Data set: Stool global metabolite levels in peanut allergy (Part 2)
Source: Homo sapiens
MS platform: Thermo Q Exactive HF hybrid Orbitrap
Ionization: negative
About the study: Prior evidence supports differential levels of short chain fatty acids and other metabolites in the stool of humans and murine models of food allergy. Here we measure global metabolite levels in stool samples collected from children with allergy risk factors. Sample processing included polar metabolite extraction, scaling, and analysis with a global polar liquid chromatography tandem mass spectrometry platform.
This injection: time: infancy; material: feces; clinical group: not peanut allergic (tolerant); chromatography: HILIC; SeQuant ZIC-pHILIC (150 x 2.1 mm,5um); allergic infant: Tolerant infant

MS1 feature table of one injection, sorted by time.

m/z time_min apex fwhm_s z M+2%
158.0817 9.80 6.8e4 14 - -
398.1302 9.80 4.8e4 17 - -
142.0502 9.80 4.6e4 22 - -
96.9763 9.80 4.2e4 23 - -
89.0083 9.80 3.7e4 15 - -
171.0293 9.80 3.5e4 11 - -
119.0341 9.82 1.6e5 17 - -
292.1037 9.82 1.1e5 14 - -
236.0773 9.82 1.1e5 14 - -
222.9914 9.82 9.4e4 17 - -
245.0666 9.82 9.1e4 21 - -
220.0823 9.82 9.0e4 26 1 -
361.1253 9.82 7.8e4 14 - -
345.0801 9.82 4.5e4 17 - -
175.0243 9.84 1.4e5 26 - -
221.0451 9.84 9.4e4 12 - -
100.0394 9.84 8.8e4 19 - -
228.0623 9.84 5.6e4 16 - -
241.1080 9.84 5.1e4 13 - -
144.0297 9.84 4.9e4 12 - -
276.1090 9.84 4.3e4 22 - -
286.1884 9.84 4.2e4 19 - -
144.0660 9.84 4.1e4 9 - -
113.0235 9.86 8.6e4 67 - -
315.2035 9.86 7.5e4 19 - -
131.0342 9.86 7.4e4 57 - -
321.1678 9.86 4.5e4 19 - -
158.0454 9.86 4.5e4 13 - -
190.0716 9.89 1.6e5 22 - -
249.0613 9.89 1.4e5 18 1 -
91.0389 9.89 9.0e4 15 - -
158.0451 9.89 5.3e4 15 - -
367.0877 9.89 4.1e4 14 - -
129.0913 9.89 3.5e4 27 - -
151.0394 9.89 3.5e4 36 - -
258.0254 9.89 3.4e4 20 - -
229.1190 9.92 2.7e5 14 1 -
193.0712 9.92 2.3e5 18 - -
420.2352 9.92 7.7e4 21 1 -
258.1821 9.92 5.6e4 22 - -
89.0383 9.92 3.9e4 25 - -
93.0003 9.92 3.7e4 21 - -
243.0982 9.92 3.7e4 25 - -
259.0569 9.94 1.3e5 15 1 13
111.0191 9.94 9.0e4 56 - -
367.1244 9.94 7.7e4 26 - -
222.0978 9.94 6.6e4 18 - -
165.0010 9.94 6.2e4 13 - -
100.0337 9.94 5.1e4 12 - -
431.0827 9.94 4.2e4 18 - -
103.0391 9.94 4.2e4 28 - -
468.2082 9.94 3.7e4 15 - -
173.0563 9.94 3.6e4 22 - -
85.0284 9.97 1.8e5 18 - -
267.0719 9.97 1.5e5 15 - -
99.0441 9.97 1.1e5 14 - -
370.1351 9.97 7.1e4 12 - -
294.9913 9.97 5.2e4 15 - -
224.0559 9.97 4.5e4 16 - -
174.0765 9.97 4.4e4 15 - -
169.0108 9.97 4.3e4 18 - -
351.2133 9.97 4.2e4 9 - -
217.1078 9.97 3.9e4 16 - -
174.9854 9.97 3.8e4 20 - -
158.1180 10.00 2.4e5 15 1 -
238.0467 10.00 5.8e4 15 - -
142.0503 10.00 4.7e4 7 - -
302.0880 10.00 4.5e4 17 - -
315.0935 10.00 4.4e4 14 - -
165.0025 10.00 4.4e4 12 - -
115.0392 10.00 3.9e4 22 - -
188.0560 10.00 3.7e4 15 - -
114.9354 10.00 3.5e4 26 - -
135.0443 10.00 3.5e4 23 - -
201.0402 10.00 3.4e4 15 - -
188.0923 10.03 2.1e5 12 - -
160.0609 10.03 9.8e4 14 - -
145.0612 10.03 9.5e4 19 - -
273.1093 10.03 5.1e4 21 - -
539.1043 10.03 4.4e4 26 - -
329.1087 10.03 4.2e4 11 - -
203.0554 10.03 4.2e4 15 - -
323.0793 10.03 4.2e4 7 - -
169.0114 10.03 4.0e4 10 - -
117.0184 10.03 4.0e4 20 - -
96.9762 10.03 3.6e4 33 - -
94.9961 10.03 3.6e4 19 - -
400.1458 10.05 1.3e5 30 - -
128.0710 10.05 8.3e4 18 - -
202.0828 10.05 6.7e4 20 - -
194.0429 10.05 6.4e4 13 - -
136.0327 10.05 5.7e4 6 - -
259.1297 10.05 5.5e4 18 - -
239.0770 10.05 5.3e4 28 - -
74.9896 10.05 5.0e4 40 - -
347.1093 10.05 4.6e4 18 - -
129.0550 10.05 4.5e4 51 - -
111.0078 10.05 4.1e4 10 - -
154.9979 10.07 1.0e5 20 - -
337.0948 10.07 6.5e4 10 - -
134.9604 10.07 6.0e4 10 - -
349.0022 10.07 5.7e4 38 - -
257.1142 10.07 5.6e4 13 - -
171.0657 10.07 5.1e4 28 - -
98.0237 10.07 4.3e4 23 - -
433.1563 10.07 3.4e4 11 - -
212.0672 10.09 1.1e5 14 - -
179.0982 10.09 9.3e4 14 - -
135.0444 10.09 6.3e4 17 - -
102.0550 10.09 3.6e4 20 - -
139.0222 10.09 3.6e4 14 - -
256.0592 10.12 1.5e5 17 1 32
78.9177 10.12 4.5e4 10 - -
345.1034 10.12 4.4e4 27 - -
288.1202 10.12 4.1e4 20 - -
116.9275 10.12 3.9e4 10 - -
90.0268 10.12 3.5e4 7 - -
166.0537 10.14 1.9e5 15 - -
179.0116 10.14 1.3e5 10 - -
96.9512 10.14 4.3e4 6 - -
80.9158 10.14 4.3e4 8 - -
367.1051 10.17 1.4e5 13 - -
359.0981 10.17 1.2e5 20 1 -
311.0983 10.17 1.0e5 21 - -
307.0671 10.17 8.6e4 20 - -
302.1354 10.17 6.3e4 26 - -
134.8641 10.17 4.5e4 15 - -
244.0936 10.17 4.2e4 16 - -
80.9156 10.17 4.1e4 18 - -
188.0672 10.17 3.6e4 17 - -
384.1152 10.17 3.4e4 20 - -
197.8073 10.19 8.6e4 9 - -
289.1039 10.19 8.2e4 12 1 -
195.8103 10.19 6.8e4 5 - -
134.9605 10.19 5.1e4 6 - -
295.1033 10.19 4.3e4 75 - -
199.8043 10.19 3.9e4 8 - -
111.0080 10.19 3.6e4 14 - -
185.0218 10.19 3.4e4 15 - -
246.0980 10.21 1.2e5 12 1 -
157.0136 10.21 7.8e4 14 - -
217.0295 10.21 6.9e4 20 - -
259.0934 10.21 6.2e4 11 - -
232.0938 10.21 5.4e4 39 - -
92.0206 10.21 5.3e4 41 - -
76.9689 10.21 4.5e4 42 - -
161.0563 10.21 3.7e4 15 - -
327.0764 10.21 3.6e4 13 - -
343.0879 10.21 3.5e4 11 - -
359.0748 10.23 8.5e4 15 - -
216.0874 10.23 8.3e4 15 - -
463.1946 10.23 5.6e4 24 - -
503.1620 10.23 4.7e4 18 - -
174.9855 10.23 4.0e4 24 - -
287.0538 10.23 3.7e4 18 - -
235.0456 10.25 1.0e5 16 - -
102.0551 10.25 9.9e4 12 - -
132.8670 10.25 6.2e4 13 - -
135.0444 10.25 5.2e4 24 - -
139.0224 10.25 4.8e4 15 - -
103.9980 10.25 4.0e4 28 - -
89.0080 10.25 4.0e4 27 - -
90.0265 10.25 3.9e4 63 - -
91.0389 10.27 8.4e4 28 - -
94.0288 10.27 3.8e4 24 - -
215.0325 10.30 2.6e5 20 - -
197.0121 10.30 9.0e4 14 - -
166.0616 10.30 6.1e4 12 - -
377.0856 10.30 6.1e4 17 - -
114.0551 10.30 5.2e4 33 - -
244.1664 10.30 5.0e4 15 - -
297.0824 10.30 4.9e4 16 - -
521.2100 10.30 4.5e4 19 1 -
130.0865 10.32 2.3e5 95 - -
274.1045 10.32 1.6e5 18 1 -
343.1032 10.32 5.0e4 25 - -
201.0512 10.32 4.3e4 12 - -
247.0401 10.32 3.6e4 18 - -
230.0667 10.34 1.5e5 15 1 -
94.9965 10.34 3.7e4 19 - -
242.0780 10.34 3.4e4 14 - -
123.9013 10.36 1.1e5 43 - -
217.0481 10.36 4.6e4 16 - -
279.0719 10.36 3.6e4 53 - -
90.0267 10.39 3.8e4 13 - -
382.0601 10.41 1.0e5 19 1 -
283.1034 10.41 8.1e4 18 1 -
95.9791 10.41 6.9e4 81 - -
245.1141 10.43 2.5e5 20 - -
243.0178 10.43 1.2e5 23 - -
325.1139 10.43 1.0e5 42 1 -
146.0452 10.43 7.4e4 12 - -
166.9569 10.43 3.6e4 15 - -
130.0502 10.45 4.4e4 17 - -
305.0878 10.48 1.1e5 22 1 -
113.0235 10.48 1.0e5 13 - -
389.0726 10.48 9.4e4 19 - -
175.0719 10.48 8.1e4 14 - -
190.0174 10.48 7.0e4 12 - -
187.1083 10.48 4.2e4 15 - -
